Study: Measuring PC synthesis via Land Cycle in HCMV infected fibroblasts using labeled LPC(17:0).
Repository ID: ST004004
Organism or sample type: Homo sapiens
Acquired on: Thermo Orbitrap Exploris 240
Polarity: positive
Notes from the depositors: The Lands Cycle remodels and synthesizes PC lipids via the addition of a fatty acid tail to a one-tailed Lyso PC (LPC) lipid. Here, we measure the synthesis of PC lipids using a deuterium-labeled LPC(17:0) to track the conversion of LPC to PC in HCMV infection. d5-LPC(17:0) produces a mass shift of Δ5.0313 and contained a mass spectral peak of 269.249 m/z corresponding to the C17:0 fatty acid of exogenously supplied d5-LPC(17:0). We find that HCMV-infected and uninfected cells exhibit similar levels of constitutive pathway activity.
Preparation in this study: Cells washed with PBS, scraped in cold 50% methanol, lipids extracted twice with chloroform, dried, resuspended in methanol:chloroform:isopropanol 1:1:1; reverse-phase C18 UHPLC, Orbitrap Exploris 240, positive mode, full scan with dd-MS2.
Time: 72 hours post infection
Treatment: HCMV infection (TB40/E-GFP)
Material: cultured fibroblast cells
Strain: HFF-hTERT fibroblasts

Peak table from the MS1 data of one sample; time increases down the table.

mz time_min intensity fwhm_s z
839.7846 11.66 6.3e5 9 1
895.8504 11.66 1.4e5 6 -
992.8624 11.66 1.2e5 9 -
1158.8784 11.66 9.4e4 8 1
521.3665 11.66 7.8e4 113 -
312.3260 11.66 6.9e4 33 -
876.8001 11.68 3.1e5 10 -
750.5423 11.68 1.6e5 10 1
913.7239 11.68 8.7e4 6 -
288.9218 11.68 8.3e4 10 -
410.3476 11.68 6.9e4 39 -
839.7084 11.69 8.9e5 8 1
914.8158 11.69 5.3e5 8 1
893.6977 11.69 4.0e5 8 1
801.6933 11.69 4.0e5 5 1
923.8781 11.69 3.8e5 8 1
908.7682 11.69 2.9e5 7 1
928.8311 11.69 2.5e5 15 1
866.8171 11.69 2.3e5 4 1
844.7395 11.69 1.9e5 7 1
838.7844 11.69 1.6e5 6 -
877.8019 11.70 3.5e5 14 -
855.6824 11.70 1.8e5 8 1
993.8663 11.70 1.2e5 7 -
946.7844 11.70 1.0e5 11 1
945.7120 11.70 8.0e4 7 -
507.3655 11.70 7.7e4 73 -
688.5269 11.70 6.9e4 10 -
614.5866 11.72 7.8e4 3 -
619.5420 11.73 7.4e5 5 1
698.6802 11.73 1.3e5 5 1
526.2927 11.73 1.2e5 9 -
900.8362 11.73 9.3e4 7 1
728.6331 11.73 8.8e4 3 -
784.6955 11.74 7.7e5 5 1
735.5469 11.74 7.0e5 5 1
756.6644 11.74 6.7e5 5 1
884.7686 11.74 4.9e5 11 1
741.6287 11.74 2.9e5 5 1
770.6794 11.74 1.6e5 6 1
697.5913 11.74 1.5e5 4 -
889.7240 11.74 1.3e5 10 -
657.5576 11.74 1.3e5 7 -
797.6990 11.74 1.1e5 3 -
1412.2049 11.74 9.2e4 3 -
1170.8785 11.74 8.8e4 8 1
787.5599 11.74 8.7e4 3 -
878.8032 11.74 8.6e4 12 -
779.6313 11.76 8.0e5 3 1
765.6155 11.76 7.3e5 3 1
774.5998 11.76 5.2e5 3 1
760.5842 11.76 3.9e5 3 1
788.6159 11.76 1.9e5 5 -
751.5999 11.76 1.8e5 2 -
964.7374 11.76 1.5e5 12 1
796.6959 11.76 1.3e5 4 -
772.5840 11.76 1.3e5 4 -
652.6022 11.76 1.1e5 3 -
736.6958 11.76 9.4e4 3 -
625.2359 11.76 8.9e4 35 -
492.4259 11.76 7.0e4 44 -
827.7846 11.77 5.6e5 7 1
467.1651 11.77 7.8e4 58 -
865.8003 11.78 9.9e5 10 1
940.8317 11.78 7.1e5 7 1
892.8315 11.78 6.9e5 6 1
919.7133 11.78 5.6e5 6 1
864.8002 11.78 4.1e5 6 -
925.7946 11.78 3.4e5 7 1
911.8781 11.78 3.0e5 6 1
843.6822 11.78 2.5e5 7 1
878.8173 11.78 1.5e5 4 -
832.7401 11.78 1.4e5 6 1
762.5420 11.78 1.1e5 10 -
464.3733 11.78 1.0e5 74 -
971.7270 11.78 8.4e4 8 1
881.6980 11.80 2.9e5 9 -
738.5424 11.80 2.7e5 7 1
934.7841 11.80 2.1e5 7 1
1146.8784 11.80 2.1e5 6 1
1572.4292 11.80 1.8e5 4 1
948.8343 11.80 9.2e4 6 -
1168.8610 11.80 9.1e4 7 -
1018.8784 11.80 7.4e4 7 -
648.5250 11.80 7.0e4 18 -
435.3217 11.80 6.8e4 114 -
1027.9729 11.81 1.5e5 6 1
502.2926 11.81 1.4e5 10 -
926.8515 11.83 4.0e5 7 1
1268.1270 11.83 3.7e5 4 1
902.8157 11.83 3.5e5 11 -
661.5314 11.83 2.5e5 6 1
682.6491 11.83 2.2e5 4 -
1263.1714 11.83 1.5e5 4 1
371.3581 11.83 1.5e5 5 -
890.7280 11.83 7.3e4 11 -
431.2427 11.83 6.8e4 50 -
949.8939 11.84 5.0e5 10 1
710.6802 11.84 2.2e5 5 1
732.6647 11.84 2.0e5 4 -
760.6957 11.84 1.8e5 5 1
882.7013 11.84 1.5e5 12 -
936.8799 11.84 1.4e5 7 -
494.4112 11.84 1.1e5 33 -
711.5471 11.85 1.7e5 4 -
764.5587 11.85 9.1e4 10 -
875.7799 11.87 3.2e5 4 -
1134.8790 11.87 9.5e4 7 -
964.8316 11.87 9.3e4 7 -
726.5424 11.88 1.2e5 7 -
425.1741 11.88 1.2e5 62 -
718.5302 11.88 6.9e4 4 -
574.3160 11.88 6.9e4 30 -
890.8155 11.89 8.6e5 7 1
1006.8783 11.89 5.3e5 5 1
858.7552 11.89 4.6e5 8 1
927.7396 11.89 2.5e5 7 1
880.8320 11.89 2.0e5 4 -
1110.8787 11.89 1.2e5 11 1
874.7296 11.89 1.0e5 4 -
993.8663 11.89 9.9e4 6 -
899.8782 11.89 8.7e4 3 -
279.0932 11.89 8.6e4 32 -
887.7880 11.91 7.8e5 17 1
869.6979 11.91 5.6e5 7 1
815.7090 11.91 4.1e5 5 1
815.7849 11.91 2.0e5 4 1
702.5428 11.91 1.9e5 10 1
921.7108 11.91 1.3e5 7 1
1132.8616 11.91 7.3e4 4 -
697.5888 11.92 4.4e5 4 1
776.7272 11.92 3.3e5 5 1
786.7116 11.92 2.4e5 4 1
737.5625 11.92 2.2e5 4 1
892.7431 11.92 2.1e5 16 -
758.6802 11.92 1.9e5 4 1
852.7993 11.92 1.8e5 4 -
938.7019 11.92 1.1e5 7 1
692.6334 11.94 3.8e5 4 1
575.5030 11.94 1.1e5 30 -
743.6445 11.94 8.0e4 3 -
736.6959 11.95 3.5e5 6 1
687.5471 11.95 2.6e5 6 1
762.7112 11.95 1.8e5 5 1
678.6175 11.95 1.4e5 4 -
683.5731 11.95 1.1e5 3 -
1321.1624 11.95 1.1e5 3 -
748.6955 11.95 1.0e5 6 -
708.6646 11.96 2.4e5 5 1
953.7562 11.96 1.2e5 6 1
962.8956 11.96 8.3e4 25 -
751.5608 11.96 7.3e4 40 -
492.4259 11.96 6.8e4 10 -
948.8000 11.98 5.2e5 6 1
633.5576 11.98 4.6e5 6 1
752.5579 11.98 9.6e4 10 1
972.7998 11.98 8.2e4 14 -
925.8937 11.99 7.9e5 7 1
884.7708 11.99 3.6e5 10 1
846.7552 11.99 2.9e5 7 1
1032.8943 11.99 2.1e5 7 1
883.8468 11.99 1.3e5 4 -
912.8816 11.99 1.3e5 5 -
1160.8942 11.99 8.5e4 7 -
665.4598 11.99 7.9e4 28 -
895.7137 12.00 7.6e5 7 1
963.9096 12.00 7.3e5 10 1
878.8155 12.00 7.0e5 6 -
857.6980 12.00 3.4e5 6 1
892.8332 12.00 2.2e5 3 -
687.1995 12.00 1.2e5 31 -
947.7271 12.00 1.1e5 7 1
900.7451 12.00 7.9e4 7 -
910.7843 12.02 7.1e5 6 1
929.7552 12.02 2.3e5 7 1
915.7394 12.02 1.4e5 8 1
909.7110 12.02 1.2e5 7 -
964.7172 12.02 1.0e5 10 -
994.8783 12.03 3.6e5 7 1
966.8472 12.03 1.6e5 10 -
1008.8940 12.05 4.6e5 8 1
1646.4470 12.05 1.6e5 4 1
704.5148 12.05 9.4e4 31 -
988.9111 12.05 8.9e4 13 -
878.7973 12.05 8.7e4 7 -
929.8329 12.06 1.2e5 10 -
393.2910 12.06 9.1e4 62 -
1296.1580 12.07 5.8e5 4 1
716.6333 12.07 5.8e5 5 -
1291.2032 12.07 3.8e5 3 1
800.7270 12.07 3.2e5 6 1
675.5463 12.07 2.9e5 7 1
721.5886 12.07 2.8e5 5 1
696.6646 12.07 2.2e5 5 1
888.7452 12.07 2.1e5 7 1
1049.8499 12.07 1.2e5 3 -
942.8471 12.09 8.4e5 7 1
883.7135 12.09 7.6e5 8 1
889.7948 12.09 4.6e5 4 -
938.8969 12.09 3.8e5 7 -
